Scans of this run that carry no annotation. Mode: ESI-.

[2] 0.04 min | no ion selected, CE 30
# intermediate
70.94; 102.96; 108.90; 116.93; 116.96; 118.92; 144.00; 168.83; 172.83; 202.99
# dominant
59.01; 141.01; 157.00; 217.00

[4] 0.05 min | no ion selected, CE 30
# intermediate
101.03; 102.96; 110.90; 132.95; 146.87; 168.83; 175.00; 201.03; 202.99
# dominant
59.01; 116.93; 141.02; 156.99; 217.00

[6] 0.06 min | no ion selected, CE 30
# intermediate
70.94; 94.92; 102.93; 110.91; 112.90; 116.97; 127.01; 156.99; 168.84; 217.00
# dominant
59.01; 108.90; 116.93; 141.02

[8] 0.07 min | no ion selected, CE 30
# minor
99.92; 116.93; 141.02; 172.83
# intermediate
94.92; 108.90; 110.91; 116.97; 118.93; 127.00; 168.84
# dominant
59.01; 156.98; 217.00

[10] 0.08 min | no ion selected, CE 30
# intermediate
116.92; 116.97; 118.93; 127.00; 141.02; 142.97; 160.84; 168.91; 170.83; 216.98; 217.02
# dominant
59.01; 108.90; 156.99

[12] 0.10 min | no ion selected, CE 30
# intermediate
74.94; 92.93; 94.92; 96.98; 110.90; 118.92; 128.96; 132.95; 156.99; 192.96
# dominant
59.01; 116.93; 141.02; 216.99

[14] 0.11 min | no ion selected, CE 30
# intermediate
92.93; 94.92; 108.89; 112.98; 116.96; 119.03; 142.97; 192.96
# dominant
59.02; 116.93; 118.94; 141.02; 156.99; 217.00

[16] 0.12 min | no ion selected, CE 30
# intermediate
92.93; 102.96; 110.90; 116.97; 118.92; 127.00; 141.01; 142.98; 156.98; 173.02; 202.98
# dominant
59.01; 116.93; 217.00

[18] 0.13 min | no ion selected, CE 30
# minor
72.94; 94.92
# intermediate
92.93; 102.95; 108.90; 110.90; 116.93; 127.00; 141.02; 142.97; 156.99; 202.98
# dominant
59.01; 217.00

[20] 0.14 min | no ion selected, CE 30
# intermediate
94.93; 100.93; 101.02; 108.91; 116.93; 118.92; 142.98; 173.02; 192.95; 202.98
# dominant
59.01; 141.02; 156.98; 217.01

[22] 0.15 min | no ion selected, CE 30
# minor
60.05; 71.09; 86.06; 87.07; 92.93; 94.92; 102.94
# intermediate
70.95; 141.02; 156.98; 173.01; 210.95; 217.00
# dominant
59.01

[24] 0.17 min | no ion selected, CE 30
# intermediate
102.96; 110.90; 116.97; 118.91; 127.00; 170.83; 173.01; 202.98
# dominant
59.01; 108.90; 116.93; 141.02; 156.99; 217.01

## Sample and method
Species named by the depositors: Drosophila melanogaster
Acquired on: Waters Xevo QTofMS
This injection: straine: w1118; age: 7 days; sex: male; genotype: wild-type; organism: Drosophila melanogaster
Data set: Metabolomic analysis of lipt2 mutants in drosophila melanogaster
